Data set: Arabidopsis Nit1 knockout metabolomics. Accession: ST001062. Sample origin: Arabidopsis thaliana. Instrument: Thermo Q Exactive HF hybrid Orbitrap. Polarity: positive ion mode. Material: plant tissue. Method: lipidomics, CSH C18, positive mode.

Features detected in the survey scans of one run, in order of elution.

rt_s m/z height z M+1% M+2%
201 788.5449 1.4e6 - - -
201 730.4672 4.2e5 1 54 -
201 843.5229 3.7e5 1 46 -
201 882.5871 3.5e5 1 54 -
201 422.3271 3.8e6 1 27 4
201 377.2693 3.2e6 1 26 -
201 775.5134 6.2e5 1 58 -
201 415.2250 5.8e5 1 29 -
201 664.4561 4.6e5 1 47 -
201 464.3741 3.9e5 - - -
201 440.7888 3.6e5 2 65 -
202 814.5207 6.7e5 - - -
202 312.3266 5.9e5 - - -
202 401.3421 5.8e5 1 38 -
203 325.2210 4.9e5 - - -
203 226.9517 3.7e5 - - -
204 652.4798 1.3e6 1 52 -
204 657.4353 1.1e6 1 44 -
204 686.4769 4.2e5 1 42 -
204 854.5934 3.5e5 1 43 -
204 765.4564 1.8e6 1 46 13
204 799.5685 9.4e5 1 24 -
204 814.5603 7.4e5 1 38 17
204 760.5011 6.7e5 1 57 -
204 746.4989 5.9e5 1 31 21
204 840.5399 5.4e5 1 37 -
204 681.4941 5.3e5 2 61 -
204 256.2277 4.1e5 - - -
204 566.4096 3.3e5 - - -
205 583.4155 1.1e6 - - -
205 584.4207 7.8e5 - - -
205 776.5091 6.3e5 1 44 10
205 411.7866 5.3e5 - - -
205 565.4051 5.0e5 - - -
205 820.5485 3.8e5 1 58 -
205 830.5113 1.2e6 1 54 -
205 846.5140 9.4e5 - - -
205 851.4699 6.8e5 - - -
205 419.7657 5.0e5 - - -
205 971.5868 4.4e5 - - -
205 835.4657 4.2e5 - - -
205 829.4867 3.8e5 - - -
205 312.3267 3.5e5 - - -
206 772.5498 3.8e6 1 48 -
206 678.4941 1.1e6 1 40 -
206 637.9710 4.9e5 - - -
206 795.5357 3.4e5 - - -
206 462.3435 7.8e5 - - -
206 386.2723 5.2e5 - - -
207 587.4670 3.4e6 1 47 -
207 429.3159 3.4e6 1 38 -
207 138.1044 3.2e6 - - -
207 175.1484 2.9e6 - - -
207 121.0286 2.4e6 - - -
207 236.1679 2.3e6 - - -
207 471.3626 2.3e6 - - -
207 138.1078 2.3e6 - - -
207 788.5445 2.3e6 1 35 -
207 605.4787 2.0e6 - - -
207 730.4674 1.5e6 - - -
207 145.1013 1.4e6 - - -
207 1119.8549 1.4e6 - - -
207 333.2578 1.4e6 - - -
207 128.0622 1.3e6 - - -
207 489.3739 1.3e6 - - -
207 767.5312 1.2e6 - - -
207 193.1589 1.2e6 - - -
207 411.3047 1.2e6 - - -
207 321.2578 1.2e6 - - -
207 135.1169 1.0e6 - - -
207 141.0700 1.0e6 - - -
207 201.1639 1.0e6 - - -
207 157.1014 1.0e6 - - -
207 133.1013 1.0e6 - - -
207 349.2524 9.9e5 - - -
207 335.2584 8.8e5 - - -
207 267.2109 8.8e5 - - -
207 285.2213 8.6e5 - - -
207 582.4065 8.2e5 - - -
207 159.1170 7.7e5 - - -
207 142.0778 6.7e5 - - -
207 615.4574 6.6e5 2 95 -
207 185.1325 6.6e5 - - -
207 447.3472 6.2e5 - - -
207 138.3553 6.0e5 - - -
207 219.1745 5.8e5 - - -
207 627.4043 5.8e5 - - -
207 429.2407 5.8e5 - - -
207 165.0701 5.6e5 - - -
207 188.0550 5.5e5 - - -
207 431.3311 5.5e5 - - -
207 363.2688 4.4e5 - - -
207 1159.8467 4.0e5 1 79 -
207 492.4049 3.5e6 1 31 -
207 627.4777 2.4e6 1 50 -
207 209.0811 1.9e6 - - -
207 261.1490 1.7e6 - - -
207 191.0705 1.4e6 - - -
207 875.6316 1.3e6 2 150 -
207 377.2843 9.9e5 1 25 -
207 464.3736 9.2e5 - - -
207 424.7944 7.8e5 - - -
207 258.0979 6.7e5 - - -
207 953.5822 6.3e5 1 35 -
207 435.3217 1.4e6 1 32 -
207 214.0995 9.4e5 - - -
207 146.0636 5.2e5 - - -
208 592.4203 2.0e6 - - -
208 792.5203 5.9e5 - - -
208 787.4970 4.7e5 - - -
208 142.0042 4.0e5 - - -
208 129.0548 1.0e6 - - -
209 770.5341 3.4e6 1 46 -
209 472.4366 1.8e6 1 23 -
209 241.1801 1.4e6 - - -
209 571.4300 8.5e5 - - -
209 147.0655 7.8e5 - - -
209 724.4921 7.2e5 1 41 -
209 444.4055 6.9e5 - - -
209 354.3375 5.5e5 - - -
209 790.5523 3.4e5 - - -
209 861.4808 3.7e6 1 52 20
209 798.5644 3.1e6 1 45 -
209 848.5815 1.0e6 1 67 -
209 425.2960 3.2e5 - - -
209 855.5035 3.4e6 - - -
209 782.5420 2.3e6 1 45 -
209 712.4925 1.6e6 1 52 -
209 762.5173 1.1e6 1 44 -
209 822.5667 1.0e6 1 50 -
209 214.1274 8.8e5 - - -
209 730.5031 6.7e5 - - -
209 214.1338 5.7e5 - - -
209 613.4828 5.4e5 1 63 -
209 549.9183 5.1e5 - - -
209 884.5564 4.7e5 - - -
209 214.3782 4.1e5 - - -
209 840.5416 3.9e5 - - -
209 611.4676 3.3e5 - - -
210 796.5500 3.5e6 1 48 -
210 754.5029 1.2e6 1 45 -
210 383.3313 9.0e5 - - -
210 806.5357 8.6e5 1 61 -
210 814.5603 6.4e5 1 54 -
210 461.3996 6.4e5 - - -
210 746.4978 6.3e5 1 49 -
210 584.4214 5.8e5 - - -
210 746.5347 4.3e5 - - -
210 181.1225 4.2e5 - - -
210 780.5213 3.8e5 - - -
210 425.4470 3.6e5 - - -
210 601.4257 3.6e5 1 32 -
210 441.7968 3.3e5 - - -
210 593.4574 2.8e6 1 46 -
210 774.5654 1.9e6 1 39 13
210 468.4417 9.6e5 1 34 -
210 527.4034 6.3e5 2 51 -
210 447.3266 4.5e5 1 40 -
211 557.4209 2.7e6 1 41 -
211 335.2585 1.9e6 1 25 -
211 337.2742 1.9e6 1 18 -
211 765.4717 1.6e6 1 41 -
211 304.2638 1.4e6 1 29 -
211 306.2795 1.4e6 1 22 -
211 764.5327 1.4e6 1 56 -
211 720.4980 1.3e6 1 41 -
211 755.5368 1.1e6 1 34 -
211 783.5676 1.0e6 - - -
211 794.5343 9.2e5 1 44 -
211 816.5385 7.5e5 1 50 -
211 298.3108 5.6e5 - - -
211 441.3346 4.6e5 - - -
211 403.7706 3.6e5 - - -
211 214.0706 3.5e5 - - -
211 824.5800 3.2e5 - - -
211 787.4536 1.2e6 1 43 -
211 505.3900 5.1e5 2 43 -
211 307.2272 4.2e5 - - -
211 427.7814 4.0e5 - - -
211 214.1467 3.2e5 - - -
212 832.5710 1.4e6 1 56 -
212 757.4304 4.9e5 1 40 -
212 813.5130 2.2e6 1 46 19
212 324.2173 1.9e6 - - -
212 415.3575 1.1e6 1 29 -
212 312.3264 7.9e5 1 19 -
212 728.4874 6.5e5 - - -
212 483.3773 4.9e5 - - -
212 800.5810 4.9e5 1 41 -
212 301.1413 3.4e6 1 13 -
212 413.2665 2.5e6 1 26 -
212 368.4256 6.5e5 - - -
212 780.4817 5.3e5 1 46 -
212 758.4981 4.7e5 - - -
213 479.3737 1.1e6 1 32 -
213 228.1962 3.5e5 - - -
213 409.3792 1.6e6 1 30 -
213 187.6235 1.3e6 - - -
213 187.6289 8.8e5 - - -
213 884.6017 8.5e5 1 53 -
213 770.5331 8.3e5 - - -
213 187.8743 5.9e5 - - -
213 856.6061 4.7e5 - - -
213 187.8796 3.6e5 - - -
213 386.3999 3.5e5 - - -
213 212.0746 3.2e5 - - -
214 772.5500 1.1e6 1 48 -
214 441.7966 4.0e5 2 34 -
214 231.6419 2.7e6 2 16 -
214 335.2583 2.3e6 1 23 -
214 231.6493 1.9e6 - - -
214 567.4417 1.5e6 1 35 -
214 231.8926 1.4e6 - - -
214 954.6153 1.2e6 1 79 12
214 953.5971 1.1e6 - - -
214 231.9001 9.3e5 - - -
214 747.5037 6.1e5 - - -
214 729.4931 3.3e5 - - -
215 307.2270 2.2e6 - - -
215 947.5137 1.6e6 1 38 23
215 788.5454 9.2e5 - - -
215 232.8806 8.0e5 2 15 -
215 828.5386 5.8e5 1 58 -
215 764.5317 5.3e5 - - -
215 232.8880 4.7e5 - - -
215 782.5356 4.4e5 - - -
215 233.1316 4.1e5 - - -
215 146.3602 3.6e5 - - -
215 432.3771 3.3e5 - - -
215 755.5048 3.2e5 - - -
215 409.2751 3.5e5 - - -
216 364.3578 1.6e6 1 24 -
216 228.1052 4.9e5 - - -
216 970.6116 3.9e5 - - -
216 408.7736 3.3e5 - - -
216 448.4001 1.9e6 1 30 -
216 812.5056 1.7e6 1 65 -
216 431.3736 1.3e6 - - -
216 156.1134 9.3e5 - - -
216 242.1209 5.4e5 - - -
216 700.4930 5.0e5 - - -
216 494.3847 4.6e5 1 32 -
216 1060.0965 4.1e5 2 88 -
216 297.2793 3.7e5 - - -
216 413.2667 2.6e6 1 27 -
216 436.3426 1.9e6 1 31 -
216 473.3187 1.9e6 1 25 -
216 794.5341 1.4e6 1 43 -
216 300.1450 1.2e6 - - -
216 187.0618 9.0e5 - - -
216 776.5248 7.0e5 - - -
216 393.2909 6.9e5 - - -
216 324.3265 4.4e5 - - -
216 325.2208 4.2e5 - - -
216 549.4107 3.9e5 - - -
216 814.5603 3.9e5 1 40 -
216 643.4329 3.7e5 - - -
216 479.3932 3.7e5 - - -
216 129.1024 3.6e5 - - -
216 718.5024 3.6e5 - - -
216 371.2409 3.2e5 - - -
217 597.4135 3.6e6 1 36 -
217 789.4696 3.4e6 1 49 12
217 395.3677 1.4e6 1 34 -
217 592.4583 1.4e6 1 45 -
217 567.4206 1.1e6 - - -
217 796.5477 9.6e5 1 43 -
217 811.4554 8.4e5 1 51 -
217 1171.8374 5.3e5 1 70 -
217 187.0578 5.2e5 1 11 -
217 230.1405 3.2e5 - - -
217 842.5551 9.5e5 1 45 16
217 385.3469 6.0e5 1 26 -
217 845.5037 5.7e5 1 61 -
217 192.1386 3.2e5 - - -
218 806.5087 1.6e6 1 57 16
218 694.5032 8.8e5 1 36 -
218 816.5400 8.2e5 1 53 18
218 463.3790 7.8e5 - - -
218 840.5430 5.3e5 1 35 -
218 443.3504 4.8e5 - - -
218 708.4613 2.5e6 1 44 10
218 730.4429 4.4e5 1 51 -
218 761.4977 3.9e5 - - -
218 533.3840 3.6e5 1 18 -
219 420.7734 5.5e5 2 59 -
219 301.1413 3.1e6 1 18 -
219 955.5927 5.7e5 1 88 26
219 685.4664 4.9e5 - - -
219 583.4369 4.6e5 1 38 -
220 545.4573 2.0e6 1 39 -
220 822.5141 1.5e6 1 54 -
220 680.5108 1.4e6 1 44 -
220 827.4699 1.2e6 1 42 -
220 805.4878 7.6e5 - - -
220 804.5394 5.9e5 1 36 -
220 849.4514 3.7e5 1 56 -
220 794.5323 7.0e5 1 62 -
220 837.4802 5.7e5 1 43 -
220 214.1056 4.4e5 - - -
220 675.6773 2.8e6 1 50 -
220 832.5260 2.2e6 1 44 16
220 950.6365 2.1e6 1 76 18
220 776.5237 1.2e6 1 65 -
220 455.3502 1.1e6 1 30 -
220 788.5438 9.4e5 1 52 -
220 800.5802 8.8e5 1 44 -
220 688.4924 8.5e5 1 51 -
220 383.4001 6.2e5 1 14 -
220 874.5587 5.6e5 1 40 -
220 479.3736 4.5e5 1 35 -
220 398.3746 3.4e5 - - -
220 381.2987 3.4e5 - - -
220 397.3472 3.3e5 - - -
221 410.7784 3.7e6 2 55 -
221 850.5968 1.5e6 1 64 -
221 571.4366 1.3e6 1 42 -
221 214.1021 1.3e6 - - -
221 571.4729 1.2e6 1 47 -
221 848.5302 9.9e5 1 51 7
221 425.8019 9.6e5 2 49 -
221 853.4850 6.4e5 1 48 -
221 831.5026 6.1e5 - - -
221 382.3800 5.0e5 - - -
221 771.4455 4.5e5 1 38 -
221 476.3298 4.2e5 - - -
221 957.5556 2.1e6 1 52 17
221 214.0803 1.5e6 - - -
221 952.5994 9.3e5 1 53 -
221 796.5473 8.5e5 1 47 -
222 778.5233 3.8e6 1 47 12
222 589.4835 3.5e6 1 42 -
222 786.5731 2.2e6 1 51 13
222 758.4988 1.8e6 1 51 10
222 714.5079 1.5e6 1 37 -
222 569.4576 1.2e6 1 44 -
222 763.4543 1.1e6 1 41 -
222 805.4606 1.0e6 1 38 -
222 782.5397 6.4e5 1 45 -
222 607.4938 5.6e5 - - -
222 834.5512 4.6e5 - - -
222 769.5466 4.3e5 - - -
222 741.4705 4.1e5 1 48 -
222 754.4996 3.3e5 - - -
222 214.0743 5.6e5 - - -
222 160.0230 5.2e5 - - -
222 214.0346 3.3e5 - - -
223 787.5013 1.2e6 1 29 47
223 435.3474 7.8e5 - - -
223 793.4871 6.9e5 1 56 -
223 324.2173 2.5e6 - - -
223 702.2147 2.0e6 1 70 50
223 798.5653 1.6e6 1 56 -
223 786.5060 1.3e6 - - -
223 784.5507 9.5e5 1 48 -
223 414.2702 5.5e5 - - -
223 734.4975 4.6e5 - - -
223 422.3270 4.0e5 - - -
223 451.3558 3.1e5 - - -
224 863.4964 2.8e6 1 52 15
224 885.4783 1.0e6 1 51 -
224 366.2644 7.9e5 1 23 -
224 130.0653 5.3e5 - - -
224 474.4313 4.4e5 - - -
224 940.6007 3.7e6 1 54 19
224 599.4679 4.0e5 1 57 -
224 810.5662 3.8e5 1 37 -
224 194.1214 3.7e5 - - -
225 403.3001 1.3e6 1 36 -
225 730.5029 1.3e6 1 41 14
225 857.5191 2.5e6 - - -
225 879.5012 1.9e6 1 50 16
225 200.0740 8.1e5 - - -
225 583.4372 3.2e5 - - -
225 684.4305 9.5e5 1 50 -
225 533.4146 3.7e5 - - -
226 337.2741 3.3e6 1 26 -
226 767.4713 3.3e6 1 50 -
226 772.5500 3.0e6 1 41 -
226 306.2795 2.2e6 1 23 -
226 409.3292 2.0e6 1 26 -
226 726.5082 1.6e6 1 45 -
226 404.3739 1.5e6 1 24 -
226 387.3474 1.2e6 - - -
226 808.5502 1.2e6 - - -
226 722.5133 1.0e6 1 45 -
226 757.5508 9.3e5 1 43 -
226 613.4272 9.0e5 1 30 -
226 567.4205 8.7e5 - - -
226 776.5809 7.2e5 - - -
226 784.5144 5.6e5 - - -
226 389.1347 5.4e5 - - -
226 646.4446 5.2e5 - - -
226 816.5380 4.7e5 - - -
226 785.5844 4.5e5 1 48 -
226 595.4731 3.5e5 - - -
226 938.5477 3.2e5 - - -
226 163.1331 1.6e6 - - -
226 431.3526 5.8e5 1 13 -
226 832.6073 4.9e5 1 63 -
